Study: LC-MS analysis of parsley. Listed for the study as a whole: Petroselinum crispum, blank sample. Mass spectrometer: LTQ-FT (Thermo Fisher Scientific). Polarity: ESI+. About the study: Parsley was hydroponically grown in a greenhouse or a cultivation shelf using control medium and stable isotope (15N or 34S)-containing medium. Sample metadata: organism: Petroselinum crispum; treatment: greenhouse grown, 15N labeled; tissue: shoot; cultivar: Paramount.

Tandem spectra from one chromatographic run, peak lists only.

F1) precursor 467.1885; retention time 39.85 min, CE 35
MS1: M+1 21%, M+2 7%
(409.2109 1000) | (449.3344 32)

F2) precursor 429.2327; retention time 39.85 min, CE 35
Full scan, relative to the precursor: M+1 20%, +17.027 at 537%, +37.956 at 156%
(130.9637 35) | (133.0049 387) | (146.8860 189) | (163.1394 57) | (175.1130 78) | (177.0353 343) |
(190.9492 383) | (206.9786 195) | (219.0192 28) | (221.0092 190) | (234.9962 538) | (251.0901 47) |
(253.1421 37) | (264.9945 166) | (278.9919 287) | (295.0786 163) | (297.0904 36) | (308.9435 102) |
(323.1039 478) | (327.1367 95) | (339.0336 43) | (341.0688 229) | (367.2118 163) | (371.1117 44) |
(383.1977 376) | (385.2063 171) | (411.2443 1000) | (420.0320 27)

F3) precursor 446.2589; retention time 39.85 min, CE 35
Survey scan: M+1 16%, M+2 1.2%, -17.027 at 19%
(412.1069 43) | (429.2992 145) | (430.2146 1000)

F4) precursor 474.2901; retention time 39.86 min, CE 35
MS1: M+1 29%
(191.0052 22) | (235.0585 50) | (279.0586 32) | (323.0891 39) | (341.2397 23) | (382.9764 27) |
(411.0754 89) | (429.1681 1000)

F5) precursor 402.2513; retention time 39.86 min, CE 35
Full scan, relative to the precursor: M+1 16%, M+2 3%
(321.2784 373) | (322.0674 1000) | (338.8619 40) | (340.0977 176) | (359.1522 59) | (367.0183 28) |
(385.1980 94)

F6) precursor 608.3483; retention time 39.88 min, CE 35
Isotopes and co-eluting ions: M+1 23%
(341.1224 30) | (385.2425 22) | (429.1772 1000)

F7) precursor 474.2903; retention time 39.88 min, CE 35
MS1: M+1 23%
(177.0351 21) | (190.9027 24) | (234.9824 46) | (279.0500 22) | (323.0232 47) | (383.1787 26) |
(411.1151 88) | (429.1839 1000)

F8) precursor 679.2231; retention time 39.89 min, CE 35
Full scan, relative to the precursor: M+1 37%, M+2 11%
(219.1158 105) | (233.1822 32) | (247.1408 33) | (251.1576 44) | (259.1171 43) | (262.9972 722) |
(263.9751 39) | (279.0637 146) | (291.2031 191) | (311.1964 885) | (319.1394 57) | (323.1865 1000) |
(341.0826 416) | (361.0972 305) | (371.4156 32) | (429.2630 48) | (473.1358 44) | (503.3108 35) |
(511.8732 44) | (517.0790 134) | (538.2237 40) | (556.4379 45) | (559.1049 68) | (575.0379 38) |
(602.2766 53) | (643.2636 52) | (660.2233 101) | (661.2949 373)

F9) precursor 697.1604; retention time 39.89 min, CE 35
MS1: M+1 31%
(287.1400 872) | (317.1044 254) | (329.1435 31) | (341.3956 21) | (431.2533 28) | (449.0806 574) |
(453.0241 86) | (478.8563 28) | (517.1409 29) | (521.1945 24) | (535.0129 1000) | (565.1597 482) |
(664.9715 21) | (678.2338 47) | (679.0934 133)

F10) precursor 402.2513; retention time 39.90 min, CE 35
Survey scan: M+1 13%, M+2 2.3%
(312.3730 24) | (321.3416 308) | (322.1863 1000) | (340.3552 127) | (359.2776 33) | (367.1583 22) |
(385.1983 107)

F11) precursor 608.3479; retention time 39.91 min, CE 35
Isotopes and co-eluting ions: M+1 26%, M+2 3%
(341.2144 27) | (429.1513 1000)

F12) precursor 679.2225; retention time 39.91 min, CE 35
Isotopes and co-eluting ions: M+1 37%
(217.1145 67) | (219.1296 48) | (247.1678 41) | (251.0060 46) | (259.3207 37) | (263.1098 262) |
(279.0776 190) | (291.0982 159) | (295.3412 34) | (311.0652 1000) | (317.0621 36) | (319.1293 42) |
(323.2012 891) | (325.3676 44) | (340.3435 55) | (341.0258 194) | (361.1410 140) | (394.7733 33) |
(421.1475 44) | (490.9883 67) | (503.2343 64) | (506.3099 47) | (517.3575 88) | (563.8829 60) |
(634.0262 39) | (660.2812 124) | (661.2465 82) | (666.1657 49)
